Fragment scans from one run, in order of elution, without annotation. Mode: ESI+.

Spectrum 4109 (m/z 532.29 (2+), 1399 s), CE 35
{"mz_array": [294.55,324.59,375.60,428.03,441.19,441.85,455.87,456.53,522.95,589.96,591.09],
 "intensity_array": [12,4,2,11,3,5,6,21,7,100,5]}

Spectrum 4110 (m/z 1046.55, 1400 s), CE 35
{"mz_array": [1028.34,1029.21,1046.22],
 "intensity_array": [1,1,100]}

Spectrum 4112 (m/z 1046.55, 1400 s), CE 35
{"mz_array": [1028.18,1029.19],
 "intensity_array": [100,85]}

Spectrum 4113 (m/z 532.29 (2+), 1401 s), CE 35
{"mz_array": [294.53,324.71,375.73,428.04,441.82,455.91,456.58,522.75,590.01,591.06],
 "intensity_array": [13,3,3,12,7,5,19,7,100,6]}

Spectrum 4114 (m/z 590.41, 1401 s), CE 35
{"mz_array": [590.07],
 "intensity_array": [100]}

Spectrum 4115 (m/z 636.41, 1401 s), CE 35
{"mz_array": [576.00,577.11],
 "intensity_array": [100,37]}

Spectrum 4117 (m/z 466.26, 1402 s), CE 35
{"mz_array": [136.63,153.76,162.55,216.57,240.57,258.05,258.68,276.52,294.50,312.49,316.73,329.62,448.66],
 "intensity_array": [7,2,3,3,5,4,16,8,100,6,14,19,2]}

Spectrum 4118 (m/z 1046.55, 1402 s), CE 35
{"mz_array": [1028.23,1029.21,1046.20],
 "intensity_array": [1,1,100]}

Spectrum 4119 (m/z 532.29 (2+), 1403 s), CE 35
{"mz_array": [294.57,324.65,375.85,428.03,441.67,455.91,456.52,522.86,590.00,591.10],
 "intensity_array": [13,4,2,12,6,4,21,6,100,2]}

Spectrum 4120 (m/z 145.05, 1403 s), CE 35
{"mz_array": [144.57],
 "intensity_array": [100]}

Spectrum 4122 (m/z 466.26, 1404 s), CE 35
{"mz_array": [136.73,153.58,162.52,216.64,240.67,258.62,276.57,294.54,311.78,312.63,316.75,329.61],
 "intensity_array": [7,3,3,4,4,24,7,100,3,6,14,18]}

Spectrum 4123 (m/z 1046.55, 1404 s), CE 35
{"mz_array": [1028.11,1029.16],
 "intensity_array": [39,100]}

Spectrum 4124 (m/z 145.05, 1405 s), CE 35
{"mz_array": [144.58],
 "intensity_array": [100]}

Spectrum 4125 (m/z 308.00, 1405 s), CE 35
{"mz_array": [171.86,198.13,248.77,262.80,264.81,279.88,281.86,284.08,289.82,290.81],
 "intensity_array": [3,8,12,14,4,7,4,5,100,81]}

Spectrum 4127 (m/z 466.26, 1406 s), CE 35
{"mz_array": [136.67,153.61,162.55,216.57,240.60,258.56,276.74,294.53,312.33,316.67,329.69],
 "intensity_array": [6,3,3,4,5,25,7,100,6,15,19]}

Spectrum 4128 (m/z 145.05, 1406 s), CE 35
{"mz_array": [142.82],
 "intensity_array": [100]}

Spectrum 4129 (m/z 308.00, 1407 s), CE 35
{"mz_array": [96.10,194.89,259.94,266.83,277.80],
 "intensity_array": [20,32,41,100,21]}

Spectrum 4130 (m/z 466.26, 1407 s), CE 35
{"mz_array": [136.64,137.74,153.86,154.71,162.60,216.65,217.71,240.43,241.64,251.80,258.57,259.67,276.49,277.62,294.53,295.66,312.32,313.29,316.66,317.70,329.59,330.74,448.86,466.56],
 "intensity_array": [5,6,2,2,3,2,2,2,3,2,17,15,5,4,74,71,6,6,6,15,15,14,3,100]}

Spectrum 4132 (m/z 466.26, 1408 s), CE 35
{"mz_array": [136.63,153.68,162.57,216.60,240.60,258.55,276.47,294.53,312.01,312.66,316.78,329.62],
 "intensity_array": [7,3,4,3,4,24,10,100,3,4,15,20]}

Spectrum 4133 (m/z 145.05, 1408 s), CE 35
{"mz_array": [144.55],
 "intensity_array": [100]}

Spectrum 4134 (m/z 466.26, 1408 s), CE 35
{"mz_array": [136.63,137.70,162.54,216.58,217.63,240.47,258.54,259.63,276.57,277.67,294.53,295.68,299.67,311.84,312.52,313.46,316.73,317.81,329.61,330.74,431.86,448.63,466.61],
 "intensity_array": [5,4,3,4,2,3,17,14,4,6,73,72,2,3,5,4,5,13,9,15,2,3,100]}

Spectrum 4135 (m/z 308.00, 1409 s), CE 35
{"mz_array": [190.87,233.77,248.73,266.88,272.33,289.88],
 "intensity_array": [3,8,14,3,17,100]}

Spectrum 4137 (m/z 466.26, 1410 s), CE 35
{"mz_array": [136.72,153.65,162.57,216.61,240.54,258.56,276.45,294.51,312.30,316.63,329.68],
 "intensity_array": [8,3,4,3,4,22,10,100,7,15,20]}

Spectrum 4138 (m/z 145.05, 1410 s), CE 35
{"mz_array": [144.55],
 "intensity_array": [100]}

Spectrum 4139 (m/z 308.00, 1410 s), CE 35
{"mz_array": [155.96,233.74,243.82,247.74,261.89,280.03],
 "intensity_array": [19,61,27,100,24,74]}

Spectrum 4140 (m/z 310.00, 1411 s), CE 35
{"mz_array": [115.05,161.92,224.80,248.81,249.75,265.05,279.87,281.27,283.79,292.73],
 "intensity_array": [11,15,12,32,43,5,23,5,23,100]}

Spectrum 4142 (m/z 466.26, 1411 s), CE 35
{"mz_array": [136.67,153.65,162.61,216.65,240.69,258.58,276.51,294.54,311.90,312.61,316.79,329.76],
 "intensity_array": [7,2,4,3,4,20,8,100,2,5,14,17]}

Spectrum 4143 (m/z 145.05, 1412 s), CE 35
{"mz_array": [144.54],
 "intensity_array": [100]}

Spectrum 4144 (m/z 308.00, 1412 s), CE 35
{"mz_array": [116.84,212.94,217.87,272.83,276.87,289.74,306.03],
 "intensity_array": [13,5,8,20,2,100,5]}

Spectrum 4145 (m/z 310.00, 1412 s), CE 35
{"mz_array": [171.80,191.79,264.86,268.87,273.88,289.14,290.81,291.79,298.79],
 "intensity_array": [3,2,5,4,15,5,11,100,6]}

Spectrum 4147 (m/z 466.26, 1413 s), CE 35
{"mz_array": [136.67,153.53,162.59,216.61,240.72,258.52,276.63,294.55,311.87,312.62,316.66,329.68],
 "intensity_array": [6,3,3,3,4,23,7,100,3,6,16,17]}

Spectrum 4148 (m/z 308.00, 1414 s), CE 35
{"mz_array": [203.85,234.84,248.73,289.72,290.75],
 "intensity_array": [8,4,9,76,100]}

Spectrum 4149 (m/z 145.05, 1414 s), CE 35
{"mz_array": [144.68],
 "intensity_array": [100]}

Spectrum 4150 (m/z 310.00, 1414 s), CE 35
{"mz_array": [180.92,207.78,252.04,263.02,268.01,273.81,281.76,290.74,291.76,292.68,300.19,301.03],
 "intensity_array": [4,5,6,5,8,5,7,12,100,79,20,11]}

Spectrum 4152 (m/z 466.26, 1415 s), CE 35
{"mz_array": [136.65,162.52,216.62,240.55,258.03,258.65,276.58,294.55,312.60,316.64,329.67,448.43],
 "intensity_array": [7,3,3,4,3,20,9,100,5,14,22,2]}

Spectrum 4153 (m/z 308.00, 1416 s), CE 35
{"mz_array": [217.76,243.76,247.79,254.81,289.80,291.06,298.02],
 "intensity_array": [16,15,12,4,100,3,13]}

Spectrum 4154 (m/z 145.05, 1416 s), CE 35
{"mz_array": [144.52],
 "intensity_array": [100]}

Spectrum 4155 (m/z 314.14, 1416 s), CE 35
{"mz_array": [313.73],
 "intensity_array": [100]}

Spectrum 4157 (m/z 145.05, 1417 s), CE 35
{"mz_array": [144.54],
 "intensity_array": [100]}

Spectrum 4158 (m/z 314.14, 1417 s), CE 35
{"mz_array": [313.74],
 "intensity_array": [100]}

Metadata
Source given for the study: Solanum lycopersicum
Acquired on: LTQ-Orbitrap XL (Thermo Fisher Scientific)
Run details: tissue: fruit; organism: Solanum lycopersicum; cultivar: Micro-Tom; ecotype: Micro-Tom; dev stage: stage 1 fruit
Data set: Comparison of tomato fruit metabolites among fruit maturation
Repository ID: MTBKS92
